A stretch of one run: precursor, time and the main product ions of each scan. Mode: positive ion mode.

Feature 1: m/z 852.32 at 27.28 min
strong (>30%): 283.1417 285.2175 493.4390 511.0388
medium (5-30%): 509.1565 583.2824 655.5583 672.4305
weak (<5%): 281.2769 284.1231 491.5714 509.9304 551.4574 577.6463 584.2905 585.3764 595.2568 671.0168 673.1648

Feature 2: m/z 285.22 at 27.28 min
strong (>30%): 95.0081 108.9731 122.9892 211.1138 229.2509
medium (5-30%): 80.9200 84.9030 97.0042 102.8854 111.0636 117.0387 131.0055 136.9932 151.0092
weak (<5%): 83.0583 93.0696 109.9453 120.9155 121.8870 124.0800 134.9806 168.1071

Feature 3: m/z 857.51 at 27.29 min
strong (>30%): 629.3367 631.3878
medium (5-30%): 469.3302 630.3623 632.3843 695.5721
weak (<5%): 467.3065 603.3809 696.5235

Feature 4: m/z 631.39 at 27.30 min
strong (>30%): 469.3044
medium (5-30%): 347.1824 405.2176 468.3383 470.3970
weak (<5%): 403.1129 406.2781 467.3165

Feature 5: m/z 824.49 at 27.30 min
strong (>30%): 555.2605 579.2084 581.4150 647.4351 807.1442
medium (5-30%): 342.3769 523.4672 549.6796 551.6434 552.6843 553.5139 556.4036 563.5319 569.3178 571.2368 572.4543 580.4940 582.7106 583.4335 595.2693 596.5272 597.2532 629.6788 648.5248 721.9280 743.9013 763.4905 764.3521 767.7862 777.5827 781.7896 788.4826 791.3937 805.2161 806.0561 807.9417

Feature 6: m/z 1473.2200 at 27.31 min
strong (>30%): 1085.7684 1263.1041 1359.8915 1388.8218 1396.6305 1407.2714 1437.6482 1438.9921 1441.2373 1443.0267 1452.8673 1454.1586
medium (5-30%): 523.1984 788.6804 837.4529 851.4083 883.4907 962.4999 964.0536 1001.8601 1110.3666 1275.8044 1300.5040 1329.0029 1334.4493 1338.8597 1363.9619 1370.9604 1388.1592 1410.5045 1411.7230 1413.2643 1439.6394 1440.4510 1450.1356 1454.9396

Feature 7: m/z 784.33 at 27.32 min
strong (>30%): 285.2230 313.3228 511.3036 512.2927 523.5242 539.3050
medium (5-30%): 286.2842 311.2885 312.3571 437.2451 513.2972 521.5723 522.7229 537.2272 538.3713 540.3287 541.0974 555.2549 748.5216 749.5187 765.3622 766.3461
weak (<5%): 329.2619 331.1603 465.4496 514.2943 556.2086 557.3152 559.6086 767.3389

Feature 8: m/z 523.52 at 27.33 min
strong (>30%): 211.1389 238.1754 239.1267 286.3190
medium (5-30%): 163.2071 179.2225 193.0414 211.9577 240.2546 285.3496 292.2844 313.3876
weak (<5%): 149.0945

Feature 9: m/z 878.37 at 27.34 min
strong (>30%): 285.3034 309.3214 517.4960 518.5074 519.4497 535.4385 536.5043 537.4036
medium (5-30%): 283.1942 310.3449 311.3414 577.6455 603.6364 679.3644 680.3820 681.4515 696.6688 697.5798 698.5751 699.3323
weak (<5%): 575.6241 576.7062 578.6449 579.5983 599.2872 604.5123 605.6246 662.5844 663.5262 859.5620 861.5510

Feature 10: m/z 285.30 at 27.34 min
strong (>30%): 80.9288 95.0200 96.9737 108.9966 122.9924 211.1771 229.2239
medium (5-30%): 83.0428 88.9067 103.0454 111.0513 137.0073 138.9433 151.0612
weak (<5%): 84.9944 106.9033 136.0088 141.0451 144.9715 191.2454 193.1054

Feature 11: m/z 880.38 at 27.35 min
strong (>30%): 285.2712 311.3622 519.4789 537.2141 538.3521 629.3224
medium (5-30%): 283.2265 286.2647 309.2432 310.2513 467.3916 520.4714 521.4611 539.3041 655.5070 681.5022 682.3908 698.8293 699.8672
weak (<5%): 312.2812 493.2795 518.4651 577.4630 579.5804 627.3630 683.4783 697.8038 700.9672 719.6272

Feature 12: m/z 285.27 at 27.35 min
strong (>30%): 94.9337 109.0337 211.1255 229.2289
medium (5-30%): 80.9542 83.0198 89.0533 96.9585 102.9806 110.0451 111.1074 116.9462 122.9562 137.0537 159.1427 230.1828
weak (<5%): 81.9508 85.0494 112.0133 135.0561 136.1335 152.1130 191.0508 210.1747 212.0666

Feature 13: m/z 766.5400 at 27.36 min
strong (>30%): 749.3608
medium (5-30%): 291.2434 750.4346
weak (<5%): 235.1439 265.1353 309.2247 335.2704 353.1187 397.1873 441.2360 623.2319 661.4653 705.3891

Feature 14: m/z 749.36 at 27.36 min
strong (>30%): 291.2676 335.1084 661.2792 705.3741
medium (5-30%): 219.0227 235.1335 247.2469 255.2919 265.1466 273.1586 279.1346 289.3431 299.0515 307.0269 309.2461 317.1541 323.2958 343.2680 350.8559 353.3283 397.0316 441.2377 449.2976 467.1306 469.1813 513.5426 529.3218 535.3997 573.3786 617.3873 623.2840 730.9743
weak (<5%): 267.2478 359.2402 378.9334 403.3367

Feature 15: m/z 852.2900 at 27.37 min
strong (>30%): 283.2076 285.2997 493.5089 509.4567 511.1217 583.3679
medium (5-30%): 281.2433 284.2267 491.5388 508.7831 510.3497 551.6909 577.4228 579.5106 584.4199 595.3297 670.8740 671.9796 672.9398
weak (<5%): 257.3214 286.2129 311.2736 563.3879 578.5579 585.3810 596.4075 597.4053 653.3490 654.6553 655.5986 670.1329 805.1342 833.3042

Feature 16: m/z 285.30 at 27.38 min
strong (>30%): 80.9697 94.9881 109.0587 110.9035 122.9538 136.9808 211.1641 229.2622
medium (5-30%): 83.0291 97.0696 106.9324 126.0282 131.1122 135.0389 150.8593 192.7796 209.2310
weak (<5%): 78.8809 88.9918 91.0566 98.9489 186.9673 191.2157 212.1707 228.2003

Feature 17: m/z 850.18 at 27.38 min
strong (>30%): 583.3828 831.4822
medium (5-30%): 329.2250 549.6039 575.5688 577.6835 579.3085 581.2001 594.2736 595.2853 621.1534 830.4946 832.5712
weak (<5%): 265.2318 353.3667 443.0458 551.3553 592.3885 593.2452 603.6368 604.8679 635.3504 674.2930 699.0405 718.7190 720.4246 731.7106 747.7239 785.5513 788.5458 789.5274 803.4567 812.4041 813.5741 833.6750

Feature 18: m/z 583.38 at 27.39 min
strong (>30%): 271.1589 289.0807 329.0569
medium (5-30%): 189.0636 199.0323 287.0074 301.2642 327.3052 539.2769
weak (<5%): 166.9654 228.9653

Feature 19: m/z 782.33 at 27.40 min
strong (>30%): 285.2380 311.3040 511.2476 512.3758 520.4965 521.4695 763.3781 764.3785
medium (5-30%): 286.3089 309.1871 310.3188 437.1840 519.4022 535.4205 536.3306 537.2416 539.4198 555.3755 746.3940 747.5150 765.4482
weak (<5%): 283.2926 305.2952 329.1923 353.4047 438.3174 509.4970 513.3455 538.4472 613.4558 676.2933 719.2857 750.5463

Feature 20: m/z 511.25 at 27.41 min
strong (>30%): 211.2122 229.2231 285.2921
medium (5-30%): 151.0480 190.9657 208.9687 212.1309 230.1092 265.0063 266.0381 327.2457 328.1856 494.2975
weak (<5%): 166.9617 226.7917 247.0507 283.1895 391.3984 393.2628 395.2634

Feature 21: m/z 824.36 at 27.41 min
strong (>30%): 555.2828 581.2870 647.5727 805.6123 806.4164
medium (5-30%): 341.3176 364.4204 387.0180 523.4185 537.6352 549.4924 551.6096 553.1644 556.4150 563.5051 568.6801 569.3521 571.2985 579.3460 580.3539 582.3168 583.3356 595.2040 597.3361 611.4725 646.5954 648.5195 689.6531 725.0955 779.5689 782.7277 788.2626 804.9396 807.3854 808.2534 810.9982

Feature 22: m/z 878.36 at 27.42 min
strong (>30%): 285.1633 309.3293 517.4804 518.5352 519.4870 535.3517 536.4713 537.4694 577.5305
medium (5-30%): 283.2732 310.2192 311.3156 578.6443 579.6277 603.6246 604.4925 627.2752 679.3669 680.5680 681.4728 696.6229 697.4201 698.3093 859.5250
weak (<5%): 511.2036 575.5544 605.5905 655.3461 699.0541 702.1831 790.3436 843.5792 860.4310 861.3713

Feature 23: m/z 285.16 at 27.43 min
strong (>30%): 95.0436 109.0245 123.0145 229.2611
medium (5-30%): 80.9492 82.9969 85.0884 88.9866 97.1271 102.8542 110.8834 136.9073 150.8994 163.1278 181.1235 193.1435 210.2686 211.1024 247.9901 266.1406
weak (<5%): 116.9883 121.0883 123.9193 128.9941 130.9939 134.9922 143.0805 191.2279

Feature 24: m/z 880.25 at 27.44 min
strong (>30%): 285.2290 309.2533 519.4142 537.2357 629.3511 655.3388
medium (5-30%): 283.1821 286.2809 310.2853 311.2792 467.3890 493.5211 520.4658 521.4584 536.0782 538.3584 539.3860 579.5645 627.4332 681.4457 682.4351 698.7823 699.4442 719.6199
weak (<5%): 284.1771 312.3047 517.4359 518.6993 577.6011 578.6960 580.7014 605.5661 698.1616 700.2664 860.3828 861.4706

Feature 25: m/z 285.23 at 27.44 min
strong (>30%): 94.9920 109.0276 211.0764 229.1598
medium (5-30%): 81.0140 82.9277 96.9182 103.1316 110.8577 123.0619 137.0269 173.1358
weak (<5%): 78.8917 86.8830 89.1082 95.8980 99.0965 117.0592 124.9151 135.0172 138.0084 151.0299 192.1371 193.1303 212.0652 265.8042 266.9496

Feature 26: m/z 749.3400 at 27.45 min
strong (>30%): 247.0293 291.2985 335.2246 353.1172 661.4203 705.3678
medium (5-30%): 221.0610 235.1202 261.1372 265.1333 279.2221 289.3000 299.1844 307.1419 309.2043 317.2479 319.3610 323.0907 343.3855 367.3220 387.2921 397.2103 423.0192 431.2216 441.2351 447.3117 469.2791 485.2562 511.0342 529.2636 557.4664 573.3484 599.2358 617.4027 623.4924 731.2574

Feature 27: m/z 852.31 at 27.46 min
strong (>30%): 283.2006 285.2234 493.4750 511.1627 583.3215
medium (5-30%): 284.3449 286.2919 491.4896 492.4609 509.0233 509.7390 510.3924 551.4894 577.6405 579.6398 584.3682 595.2949 655.4854 670.6909 671.4921 672.5453 833.5325
weak (<5%): 257.1972 281.1781 535.4431 552.6860 563.5599 578.6020 585.4107 596.3963 653.4818 654.4321 806.5666

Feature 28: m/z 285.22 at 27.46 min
strong (>30%): 80.9182 85.0896 95.0008 97.0287 109.1075 123.1567 136.1375 192.0925 211.2310 229.2250
medium (5-30%): 89.0278 98.9681 109.9229 111.0706 117.0837 134.9852 136.8405 143.1668 149.1335 209.1775 210.1097 212.0262
weak (<5%): 104.0970 125.0000 193.1418

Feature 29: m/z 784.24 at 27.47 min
strong (>30%): 285.2174 313.3633 511.2679 523.5252 539.3053
medium (5-30%): 286.2913 311.3155 437.2926 512.3344 513.3153 521.4739 522.6431 537.2913 538.3215 540.6190 555.2717 749.5073 765.2200 766.3679
weak (<5%): 331.2326 465.2686 541.3978 556.1650 557.2405 558.2781 747.4357 748.5829

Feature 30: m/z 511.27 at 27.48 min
strong (>30%): 211.0209 229.2164 285.2061
medium (5-30%): 190.9714 209.1068 212.1347 265.1709 286.3339 327.1648
weak (<5%): 159.1291 328.2820 369.1860 475.4009 493.3695 494.3346

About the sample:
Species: Prochlorococcus marinus
Instrument: LTQ XL
Preparation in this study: Total lipid extract of culture; LTQ XL mass spectrometry, positive ion mode.
Run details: strain: MIT 9215; method: LTQ XL, positive mode; extract: total lipid extract; material: culture cells
Data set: Prochlorococcus marinus str. MIT 9215 TLE positive mode
Repository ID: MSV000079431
